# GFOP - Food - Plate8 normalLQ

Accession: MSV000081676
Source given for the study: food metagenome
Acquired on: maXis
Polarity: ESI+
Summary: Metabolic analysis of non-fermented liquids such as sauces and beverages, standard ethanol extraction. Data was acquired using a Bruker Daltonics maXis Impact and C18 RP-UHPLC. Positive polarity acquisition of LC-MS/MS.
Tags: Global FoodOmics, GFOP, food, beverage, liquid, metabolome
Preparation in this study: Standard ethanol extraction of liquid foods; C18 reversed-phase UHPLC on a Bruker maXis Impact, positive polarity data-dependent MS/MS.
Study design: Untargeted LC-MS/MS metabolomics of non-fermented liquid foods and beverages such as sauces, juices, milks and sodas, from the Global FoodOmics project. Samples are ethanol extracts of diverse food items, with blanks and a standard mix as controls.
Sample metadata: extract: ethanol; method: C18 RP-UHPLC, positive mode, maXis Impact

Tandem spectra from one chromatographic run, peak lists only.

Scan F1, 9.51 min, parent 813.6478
mz | 169.199 | 213.226 | 301.280 | 89.062 | 133.089 | 257.253 | 117.094 | 177.116 | 85.104 | 113.135 | 221.143 | 99.119 | 127.151 | 175.137 | 71.088 | 131.110 | 302.284 | 170.202 | 214.229 | 135.104 | 111.119 | 279.186 | 258.256 | 97.104 | 87.047 | 447.378 | 129.094 | 193.147 | 161.121 | 131.073 | 173.121 | 73.068 | 87.083 | 251.191 | 175.100 | 178.119
int | 1000 | 776 | 711 | 594 | 527 | 518 | 510 | 396 | 381 | 310 | 261 | 240 | 214 | 211 | 159 | 150 | 149 | 142 | 120 | 116 | 113 | 108 | 95 | 90 | 82 | 80 | 73 | 63 | 58 | 50 | 49 | 44 | 40 | 40 | 39 | 39

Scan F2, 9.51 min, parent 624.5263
mz | 89.062 | 257.253 | 315.296 | 131.109 | 147.104 | 85.104 | 169.199 | 622.042 | 117.093 | 113.135 | 71.088 | 213.226 | 87.047 | 258.256 | 99.119 | 316.299 | 127.151 | 129.094 | 111.119 | 97.104 | 175.137 | 90.066 | 107.073 | 170.202 | 87.083 | 85.068 | 132.113 | 83.088 | 251.192 | 148.109 | 86.107 | 73.067 | 149.120
int | 1000 | 561 | 479 | 366 | 330 | 290 | 278 | 161 | 144 | 141 | 122 | 122 | 109 | 107 | 103 | 101 | 94 | 90 | 86 | 81 | 57 | 51 | 44 | 39 | 37 | 33 | 31 | 30 | 29 | 27 | 21 | 21 | 21

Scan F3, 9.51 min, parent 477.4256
mz | 89.062 | 85.104 | 71.088 | 117.094 | 285.284 | 99.119 | 147.105 | 113.135 | 87.047 | 133.088 | 131.108 | 343.329 | 127.151 | 111.119 | 97.103 | 227.242 | 83.089 | 59.054 | 86.107 | 169.200 | 90.067 | 197.229 | 155.183 | 107.073 | 175.137 | 115.077 | 141.167 | 69.072 | 125.134 | 99.083 | 129.093 | 193.149 | 286.288 | 101.099 | 118.096 | 91.077
int | 1000 | 947 | 410 | 268 | 159 | 146 | 145 | 142 | 131 | 116 | 102 | 99 | 98 | 97 | 96 | 88 | 88 | 72 | 72 | 62 | 56 | 52 | 51 | 45 | 44 | 43 | 43 | 39 | 39 | 38 | 38 | 34 | 34 | 33 | 33 | 30

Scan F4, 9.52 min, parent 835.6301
mz | 835.630
int | 1000

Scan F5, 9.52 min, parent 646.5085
mz | 645.506 | 646.509 | 645.844 | 646.225 | 646.841 | 645.933
int | 1000 | 538 | 16 | 14 | 9 | 9

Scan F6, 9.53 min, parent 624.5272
mz | 89.062 | 257.253 | 315.297 | 131.110 | 147.105 | 85.104 | 169.199 | 71.088 | 113.135 | 87.047 | 117.094 | 99.119 | 213.226 | 258.257 | 316.300 | 127.151 | 97.104 | 111.119 | 129.094 | 622.043 | 175.137 | 90.066 | 87.083 | 107.073 | 85.068 | 170.202 | 83.088 | 132.113 | 251.191 | 148.108 | 73.068 | 86.107 | 373.340
int | 1000 | 519 | 447 | 347 | 305 | 296 | 260 | 132 | 131 | 125 | 113 | 109 | 108 | 103 | 99 | 87 | 87 | 83 | 79 | 78 | 49 | 47 | 38 | 37 | 35 | 34 | 31 | 31 | 27 | 24 | 21 | 20 | 20

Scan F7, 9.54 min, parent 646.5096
mz | 645.507 | 646.510 | 645.845 | 646.227 | 645.934 | 646.842
int | 1000 | 588 | 17 | 16 | 11 | 10

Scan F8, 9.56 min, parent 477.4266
mz | 85.104 | 71.088 | 117.094 | 169.199 | 113.136 | 99.119 | 285.285 | 227.243 | 133.089 | 127.151 | 59.053 | 86.107 | 89.062 | 97.104 | 111.120 | 175.137 | 177.116 | 118.097 | 72.092 | 83.089 | 286.288 | 99.083 | 57.075 | 170.202 | 228.244
int | 1000 | 500 | 344 | 176 | 164 | 149 | 128 | 112 | 112 | 98 | 95 | 88 | 66 | 62 | 51 | 47 | 38 | 35 | 34 | 34 | 30 | 26 | 25 | 23 | 20

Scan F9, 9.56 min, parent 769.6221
mz | 257.254 | 89.062 | 177.116 | 169.199 | 213.226 | 131.110 | 85.104 | 117.094 | 258.257 | 301.281 | 113.135 | 133.089 | 99.120 | 235.160 | 127.151 | 175.137 | 403.351 | 71.088 | 111.120 | 170.203 | 175.101 | 129.094 | 97.104 | 178.120 | 149.121 | 87.047 | 161.121 | 214.230 | 345.308 | 302.285 | 251.191 | 135.105 | 107.073 | 131.074 | 90.066 | 87.083
int | 1000 | 699 | 625 | 494 | 305 | 264 | 258 | 231 | 193 | 190 | 180 | 150 | 147 | 144 | 127 | 125 | 93 | 92 | 73 | 69 | 68 | 63 | 61 | 56 | 52 | 51 | 50 | 48 | 44 | 41 | 35 | 34 | 32 | 31 | 31 | 30

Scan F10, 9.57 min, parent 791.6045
mz | 791.605 | 791.981
int | 1000 | 7

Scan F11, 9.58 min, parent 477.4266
mz | 85.104 | 71.088 | 117.094 | 113.135 | 99.119 | 169.199 | 285.286 | 133.089 | 59.054 | 127.151 | 227.242 | 86.108 | 89.063 | 97.104 | 111.120 | 72.091 | 83.089 | 57.075 | 177.115 | 118.097 | 175.137 | 114.139 | 170.204 | 99.083 | 193.147 | 286.288
int | 1000 | 511 | 310 | 149 | 148 | 133 | 117 | 105 | 98 | 97 | 91 | 78 | 65 | 59 | 56 | 41 | 35 | 34 | 29 | 27 | 26 | 26 | 26 | 25 | 23 | 21

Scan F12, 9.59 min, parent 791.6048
mz | 791.605 | 791.982
int | 1000 | 9

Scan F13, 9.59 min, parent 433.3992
mz | 85.104 | 71.088 | 197.232 | 103.078 | 99.120 | 97.104 | 141.167 | 127.152 | 155.182 | 113.136 | 83.088 | 87.083 | 111.119 | 299.302 | 241.259 | 86.106 | 198.234 | 69.072 | 125.135 | 59.053 | 85.068 | 142.173 | 72.093 | 104.082 | 117.094 | 98.107 | 300.309
int | 1000 | 389 | 264 | 251 | 195 | 162 | 153 | 136 | 123 | 112 | 84 | 83 | 71 | 71 | 67 | 49 | 45 | 44 | 43 | 42 | 33 | 30 | 26 | 23 | 23 | 21 | 21

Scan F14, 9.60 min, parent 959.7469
mz | 257.254 | 169.199 | 301.281 | 213.227 | 133.089 | 117.094 | 177.116 | 89.062 | 85.104 | 113.135 | 221.143 | 175.137 | 161.121 | 99.119 | 127.151 | 258.257 | 302.284 | 131.109 | 214.230 | 265.171 | 535.434 | 170.202 | 135.105 | 111.119 | 129.094 | 71.088 | 309.198 | 87.047 | 173.122 | 97.103 | 131.074 | 367.242 | 175.101 | 495.400 | 178.119 | 223.160
int | 1000 | 931 | 778 | 763 | 657 | 654 | 643 | 604 | 279 | 277 | 274 | 210 | 197 | 192 | 186 | 180 | 164 | 131 | 131 | 130 | 127 | 115 | 101 | 99 | 94 | 94 | 93 | 82 | 82 | 79 | 75 | 74 | 72 | 71 | 62 | 54

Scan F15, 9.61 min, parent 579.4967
mz | 169.199 | 85.104 | 271.270 | 213.226 | 103.078 | 113.135 | 71.089 | 127.151 | 117.094 | 99.120 | 329.313 | 89.062 | 197.231 | 87.083 | 133.089 | 272.273 | 170.202 | 175.137 | 111.120 | 97.104 | 141.167 | 241.258 | 145.126 | 214.230 | 330.315 | 86.108 | 155.183 | 59.054 | 191.133 | 87.047 | 83.089 | 114.139 | 135.105 | 161.120 | 101.062 | 251.192
int | 1000 | 926 | 836 | 559 | 516 | 467 | 380 | 373 | 346 | 345 | 288 | 240 | 226 | 209 | 181 | 146 | 139 | 129 | 122 | 120 | 114 | 104 | 89 | 83 | 75 | 68 | 65 | 61 | 61 | 57 | 54 | 46 | 45 | 43 | 43 | 42

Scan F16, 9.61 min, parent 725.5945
mz | 169.199 | 213.226 | 301.281 | 85.104 | 117.094 | 113.135 | 89.062 | 257.254 | 133.089 | 175.137 | 99.119 | 127.151 | 191.132 | 359.324 | 170.202 | 302.284 | 71.088 | 214.230 | 111.120 | 135.104 | 97.104 | 131.109 | 129.094 | 87.047 | 131.074 | 258.256 | 251.191 | 360.327 | 87.083 | 233.180 | 114.138 | 83.088 | 86.107 | 176.141 | 128.155 | 173.121
int | 1000 | 776 | 645 | 332 | 281 | 280 | 264 | 234 | 206 | 205 | 205 | 189 | 179 | 156 | 147 | 143 | 123 | 119 | 83 | 76 | 61 | 53 | 49 | 49 | 45 | 42 | 36 | 36 | 34 | 27 | 27 | 27 | 22 | 22 | 22 | 21

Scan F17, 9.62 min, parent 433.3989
mz | 85.104 | 71.088 | 127.151 | 99.119 | 197.231 | 141.166 | 97.103 | 103.078 | 155.183 | 113.135 | 111.120 | 83.088 | 86.107 | 87.083 | 299.302 | 72.093 | 85.079 | 198.235 | 133.089 | 59.053 | 69.073 | 101.062 | 125.138 | 241.256
int | 1000 | 533 | 243 | 212 | 201 | 166 | 146 | 137 | 114 | 111 | 111 | 103 | 95 | 92 | 88 | 55 | 50 | 49 | 37 | 34 | 34 | 33 | 23 | 23

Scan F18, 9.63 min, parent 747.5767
mz | 747.578 | 747.943
int | 1000 | 8

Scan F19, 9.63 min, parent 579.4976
mz | 169.199 | 85.104 | 271.270 | 213.227 | 103.078 | 113.135 | 71.088 | 99.120 | 127.151 | 329.313 | 117.094 | 87.083 | 272.274 | 170.202 | 111.120 | 197.231 | 97.104 | 89.063 | 175.137 | 214.230 | 133.089 | 86.107 | 141.167 | 83.088 | 145.125 | 330.317 | 59.054 | 241.258 | 114.139 | 155.184 | 251.191 | 101.062 | 69.073 | 99.084 | 128.155 | 125.135
int | 1000 | 865 | 786 | 517 | 501 | 445 | 393 | 361 | 328 | 260 | 243 | 209 | 148 | 141 | 138 | 124 | 120 | 116 | 102 | 78 | 73 | 62 | 62 | 61 | 60 | 60 | 57 | 54 | 45 | 43 | 40 | 38 | 38 | 36 | 36 | 36

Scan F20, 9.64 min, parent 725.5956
mz | 169.199 | 213.226 | 301.281 | 85.104 | 113.135 | 89.062 | 117.094 | 99.120 | 133.089 | 127.151 | 257.254 | 175.137 | 191.132 | 359.325 | 170.202 | 302.284 | 71.088 | 214.230 | 111.120 | 135.105 | 97.104 | 131.110 | 87.047 | 129.094 | 131.074 | 258.257 | 87.083 | 360.328 | 251.191 | 114.139 | 86.107 | 173.121 | 83.089 | 233.179 | 125.136 | 128.155
int | 1000 | 756 | 624 | 341 | 290 | 286 | 271 | 220 | 213 | 203 | 202 | 188 | 180 | 140 | 138 | 129 | 122 | 120 | 88 | 78 | 74 | 57 | 53 | 52 | 50 | 38 | 34 | 34 | 30 | 27 | 26 | 24 | 23 | 23 | 23 | 21

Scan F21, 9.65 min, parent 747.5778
mz | 747.578 | 747.944
int | 1000 | 10

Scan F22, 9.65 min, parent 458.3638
mz | 133.089 | 89.062 | 177.117 | 455.382 | 85.104 | 102.071 | 71.089 | 117.094 | 134.093 | 456.382 | 73.031 | 80.058 | 87.047 | 175.099 | 124.084 | 87.065 | 131.073 | 178.119 | 323.217 | 109.077 | 58.047 | 221.144 | 162.112 | 111.076 | 131.090 | 173.124 | 265.175 | 90.066 | 107.071 | 283.178 | 99.120 | 455.331
int | 1000 | 669 | 487 | 185 | 140 | 123 | 85 | 80 | 78 | 76 | 73 | 72 | 70 | 67 | 66 | 58 | 57 | 51 | 50 | 41 | 40 | 39 | 36 | 35 | 33 | 31 | 31 | 30 | 27 | 27 | 26 | 22

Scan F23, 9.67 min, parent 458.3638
mz | 133.089 | 89.063 | 177.117 | 73.032 | 455.382 | 85.104 | 87.046 | 102.069 | 134.093 | 80.058 | 456.387 | 87.065 | 111.077 | 131.091 | 109.079 | 129.093 | 117.092 | 58.046 | 71.089 | 131.073 | 162.109 | 178.121 | 124.082 | 65.052 | 175.098 | 265.172 | 89.036 | 173.120 | 107.073 | 151.101 | 90.066 | 124.069 | 115.080 | 133.058 | 283.181 | 323.211
int | 1000 | 746 | 362 | 143 | 110 | 104 | 101 | 101 | 89 | 78 | 75 | 63 | 56 | 50 | 49 | 44 | 44 | 43 | 43 | 42 | 42 | 39 | 37 | 37 | 34 | 33 | 33 | 33 | 32 | 29 | 29 | 29 | 28 | 26 | 25 | 24

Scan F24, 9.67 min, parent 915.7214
mz | 257.254 | 169.199 | 89.063 | 177.116 | 213.227 | 117.094 | 301.281 | 133.089 | 85.104 | 113.135 | 175.137 | 258.258 | 99.120 | 221.143 | 161.121 | 131.110 | 127.151 | 265.171 | 170.203 | 302.284 | 71.089 | 214.230 | 111.120 | 491.407 | 323.215 | 97.104 | 87.047 | 135.105 | 129.094 | 345.308 | 178.120 | 237.176 | 173.121 | 131.074 | 175.100 | 451.375
int | 1000 | 725 | 607 | 602 | 547 | 503 | 492 | 440 | 222 | 213 | 187 | 180 | 165 | 163 | 160 | 154 | 142 | 142 | 112 | 101 | 93 | 90 | 88 | 87 | 86 | 77 | 70 | 70 | 65 | 64 | 55 | 55 | 50 | 49 | 49 | 49

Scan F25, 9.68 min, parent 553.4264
mz | 133.089 | 89.063 | 177.117 | 124.084 | 102.070 | 146.098 | 80.058 | 85.104 | 87.047 | 178.121 | 117.093 | 134.093 | 131.075 | 221.144 | 155.103 | 111.076 | 71.088 | 73.032 | 285.286 | 175.100 | 113.137 | 199.130 | 58.047 | 168.110 | 107.074 | 99.118 | 129.093 | 115.077 | 90.066 | 169.199 | 147.106 | 267.188 | 125.088
int | 1000 | 478 | 474 | 275 | 267 | 138 | 106 | 102 | 81 | 72 | 71 | 67 | 62 | 61 | 60 | 56 | 55 | 39 | 38 | 36 | 36 | 30 | 27 | 26 | 26 | 25 | 24 | 24 | 24 | 23 | 23 | 22 | 21

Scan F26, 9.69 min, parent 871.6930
mz | 169.199 | 301.281 | 213.227 | 257.254 | 89.062 | 117.094 | 133.089 | 177.116 | 85.104 | 221.143 | 113.135 | 175.137 | 99.120 | 302.285 | 127.151 | 131.110 | 214.230 | 170.203 | 279.187 | 447.379 | 258.258 | 71.088 | 135.105 | 111.119 | 97.104 | 193.148 | 87.047 | 129.094 | 161.121 | 407.347 | 131.074 | 173.121 | 233.180 | 389.336 | 118.097 | 134.093
int | 1000 | 938 | 895 | 625 | 511 | 507 | 494 | 373 | 311 | 306 | 286 | 276 | 223 | 200 | 199 | 144 | 142 | 140 | 135 | 121 | 118 | 117 | 111 | 106 | 75 | 69 | 67 | 67 | 67 | 58 | 51 | 49 | 49 | 44 | 35 | 35

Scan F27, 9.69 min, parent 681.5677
mz | 89.062 | 257.254 | 315.297 | 131.110 | 147.105 | 169.199 | 85.104 | 213.227 | 113.135 | 117.094 | 258.257 | 316.301 | 99.120 | 175.137 | 87.047 | 97.104 | 129.094 | 71.088 | 127.151 | 111.120 | 107.073 | 90.066 | 170.202 | 373.340 | 233.180 | 251.191 | 148.109 | 132.113 | 85.068 | 87.084 | 391.263 | 115.078 | 285.285 | 149.119 | 205.148 | 214.229
int | 1000 | 931 | 824 | 443 | 401 | 361 | 300 | 190 | 186 | 183 | 174 | 171 | 127 | 123 | 113 | 105 | 103 | 100 | 94 | 94 | 63 | 60 | 53 | 48 | 43 | 42 | 36 | 35 | 33 | 33 | 31 | 29 | 28 | 27 | 27 | 27

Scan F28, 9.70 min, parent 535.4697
mz | 89.062 | 85.104 | 285.285 | 147.105 | 131.110 | 343.329 | 71.088 | 87.047 | 197.231 | 99.120 | 117.094 | 113.135 | 97.104 | 141.167 | 127.151 | 111.119 | 133.089 | 83.088 | 155.184 | 129.094 | 286.289 | 90.066 | 86.107 | 344.332 | 107.073 | 177.117 | 87.083 | 241.259 | 125.136 | 91.077 | 69.072 | 85.068 | 175.138 | 227.244 | 73.067 | 198.235
int | 1000 | 442 | 220 | 212 | 202 | 197 | 189 | 148 | 121 | 95 | 95 | 93 | 93 | 84 | 83 | 82 | 78 | 62 | 60 | 53 | 52 | 48 | 46 | 45 | 45 | 42 | 39 | 28 | 28 | 26 | 25 | 25 | 25 | 24 | 24 | 22

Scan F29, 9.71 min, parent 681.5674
mz | 89.062 | 257.254 | 315.297 | 131.110 | 147.105 | 169.199 | 85.104 | 117.094 | 113.135 | 213.226 | 258.257 | 316.301 | 99.120 | 71.089 | 87.047 | 127.151 | 129.094 | 175.137 | 111.120 | 97.104 | 107.073 | 90.066 | 170.202 | 373.340 | 87.083 | 251.191 | 132.113 | 148.108 | 233.180 | 83.088 | 85.068 | 73.067 | 214.230 | 149.120 | 99.083 | 177.115
int | 1000 | 742 | 631 | 395 | 344 | 296 | 288 | 180 | 148 | 146 | 137 | 131 | 123 | 117 | 115 | 106 | 88 | 85 | 85 | 77 | 49 | 45 | 44 | 41 | 40 | 36 | 30 | 30 | 26 | 26 | 25 | 24 | 24 | 24 | 23 | 23

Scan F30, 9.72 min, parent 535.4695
mz | 89.062 | 85.104 | 285.285 | 147.105 | 131.109 | 71.088 | 343.329 | 87.047 | 197.231 | 97.104 | 127.151 | 99.119 | 141.167 | 113.136 | 117.094 | 111.120 | 155.183 | 133.090 | 83.088 | 107.073 | 90.066 | 286.289 | 129.094 | 85.067 | 344.332 | 87.083 | 86.107 | 125.136 | 241.258 | 132.114 | 175.136 | 69.073 | 177.115 | 73.067 | 198.235 | 169.199
int | 1000 | 450 | 225 | 221 | 200 | 190 | 170 | 154 | 126 | 110 | 99 | 94 | 92 | 91 | 91 | 81 | 64 | 64 | 58 | 54 | 54 | 53 | 52 | 43 | 43 | 35 | 34 | 32 | 30 | 29 | 23 | 23 | 22 | 21 | 21 | 21

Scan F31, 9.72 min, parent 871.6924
mz | 169.199 | 301.281 | 213.226 | 257.254 | 117.094 | 89.062 | 133.089 | 177.116 | 85.104 | 113.135 | 221.143 | 175.137 | 99.119 | 127.151 | 302.284 | 131.109 | 170.203 | 214.230 | 279.187 | 258.257 | 135.105 | 447.379 | 111.120 | 71.088 | 97.104 | 161.121 | 193.148 | 129.094 | 87.047 | 173.122 | 407.347 | 131.074 | 389.335 | 175.101 | 233.180 | 87.083
int | 1000 | 895 | 852 | 593 | 497 | 489 | 472 | 360 | 295 | 293 | 291 | 253 | 215 | 194 | 185 | 151 | 138 | 132 | 122 | 116 | 109 | 106 | 106 | 104 | 83 | 71 | 66 | 65 | 63 | 49 | 44 | 44 | 42 | 40 | 38 | 34

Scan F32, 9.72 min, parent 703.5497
mz | 703.550 | 703.904
int | 1000 | 11

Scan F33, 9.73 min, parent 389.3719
mz | 85.104 | 71.088 | 86.107 | 97.105 | 127.152 | 69.074 | 83.088 | 85.082 | 149.029 | 197.230 | 155.182 | 207.017
int | 1000 | 573 | 113 | 93 | 91 | 68 | 63 | 63 | 49 | 49 | 48 | 48

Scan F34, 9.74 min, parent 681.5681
mz | 89.062 | 257.254 | 315.297 | 131.110 | 147.105 | 85.104 | 169.199 | 117.094 | 113.135 | 99.120 | 71.088 | 213.227 | 87.047 | 258.257 | 316.301 | 127.151 | 129.094 | 97.104 | 111.120 | 175.137 | 90.066 | 107.073 | 177.117 | 87.083 | 170.203 | 373.340 | 132.113 | 251.191 | 285.285 | 83.089 | 85.068 | 148.108 | 86.107 | 73.068 | 233.180
int | 1000 | 618 | 549 | 396 | 319 | 296 | 270 | 150 | 148 | 126 | 123 | 123 | 119 | 112 | 111 | 101 | 89 | 85 | 83 | 68 | 49 | 40 | 39 | 36 | 34 | 32 | 31 | 30 | 30 | 28 | 28 | 26 | 23 | 23 | 20

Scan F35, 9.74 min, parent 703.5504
mz | 703.551 | 703.905 | 703.997
int | 1000 | 15 | 8

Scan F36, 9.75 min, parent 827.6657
mz | 257.254 | 89.062 | 177.116 | 169.199 | 213.226 | 131.110 | 117.094 | 258.257 | 301.281 | 85.104 | 113.135 | 235.159 | 175.137 | 99.120 | 133.089 | 127.151 | 403.352 | 71.088 | 111.120 | 161.121 | 175.101 | 170.203 | 129.094 | 97.104 | 345.308 | 178.120 | 214.230 | 149.121 | 302.285 | 87.047 | 219.164 | 135.105 | 107.073 | 404.356 | 233.180 | 363.319
int | 1000 | 555 | 514 | 448 | 284 | 233 | 213 | 192 | 191 | 189 | 163 | 123 | 122 | 119 | 119 | 104 | 100 | 73 | 61 | 55 | 54 | 53 | 53 | 52 | 52 | 47 | 44 | 44 | 41 | 40 | 32 | 32 | 30 | 29 | 29 | 25

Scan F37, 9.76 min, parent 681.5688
mz | 89.063 | 257.254 | 315.297 | 131.110 | 147.105 | 85.104 | 169.199 | 113.136 | 117.094 | 71.089 | 99.120 | 213.227 | 87.047 | 127.151 | 258.258 | 316.301 | 111.120 | 129.094 | 97.104 | 177.117 | 285.286 | 175.137 | 90.066 | 107.073 | 197.232 | 132.113 | 87.083 | 83.088 | 85.068 | 170.203 | 251.192 | 148.109 | 373.341 | 73.068 | 133.089 | 91.077
int | 1000 | 570 | 481 | 382 | 307 | 292 | 248 | 149 | 128 | 126 | 113 | 113 | 112 | 105 | 104 | 100 | 91 | 85 | 82 | 72 | 58 | 54 | 51 | 35 | 35 | 33 | 32 | 31 | 31 | 31 | 27 | 26 | 25 | 23 | 21 | 20

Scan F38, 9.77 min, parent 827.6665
mz | 257.254 | 89.063 | 177.116 | 169.199 | 213.227 | 131.110 | 117.094 | 85.104 | 301.281 | 258.257 | 113.135 | 235.160 | 175.137 | 99.120 | 133.089 | 127.151 | 403.352 | 71.088 | 111.120 | 170.203 | 175.101 | 161.121 | 97.104 | 129.094 | 345.309 | 178.120 | 214.230 | 149.121 | 87.047 | 219.164 | 302.285 | 135.105 | 107.073 | 233.181 | 363.320 | 404.355
int | 1000 | 562 | 501 | 437 | 278 | 236 | 203 | 201 | 197 | 188 | 158 | 130 | 120 | 120 | 117 | 107 | 102 | 71 | 68 | 60 | 56 | 56 | 53 | 52 | 51 | 48 | 45 | 44 | 38 | 38 | 38 | 34 | 31 | 30 | 29 | 28

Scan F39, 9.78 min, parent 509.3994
mz | 133.089 | 89.063 | 177.116 | 102.070 | 124.083 | 117.094 | 80.057 | 85.104 | 134.093 | 87.047 | 73.031 | 221.144 | 155.103 | 327.211 | 131.092 | 131.073 | 175.100 | 173.122 | 129.095 | 111.076 | 367.242 | 146.098 | 178.120 | 71.089 | 58.047 | 239.153 | 90.066 | 115.077
int | 1000 | 563 | 322 | 194 | 142 | 90 | 87 | 84 | 74 | 66 | 59 | 58 | 50 | 41 | 39 | 39 | 31 | 30 | 30 | 29 | 29 | 28 | 27 | 27 | 26 | 24 | 23 | 21

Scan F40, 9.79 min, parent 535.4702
mz | 85.104 | 117.094 | 71.088 | 227.243 | 285.285 | 169.199 | 113.135 | 99.119 | 127.151 | 175.137 | 59.054 | 86.107 | 111.120 | 97.104 | 286.289 | 99.083 | 115.078 | 228.245 | 251.191 | 170.203 | 118.097 | 83.089 | 233.179 | 193.148 | 72.092 | 101.098 | 57.075 | 157.125 | 114.139
int | 1000 | 529 | 491 | 272 | 271 | 267 | 209 | 196 | 144 | 86 | 80 | 71 | 66 | 63 | 54 | 51 | 49 | 48 | 42 | 40 | 38 | 29 | 28 | 25 | 25 | 25 | 25 | 21 | 21
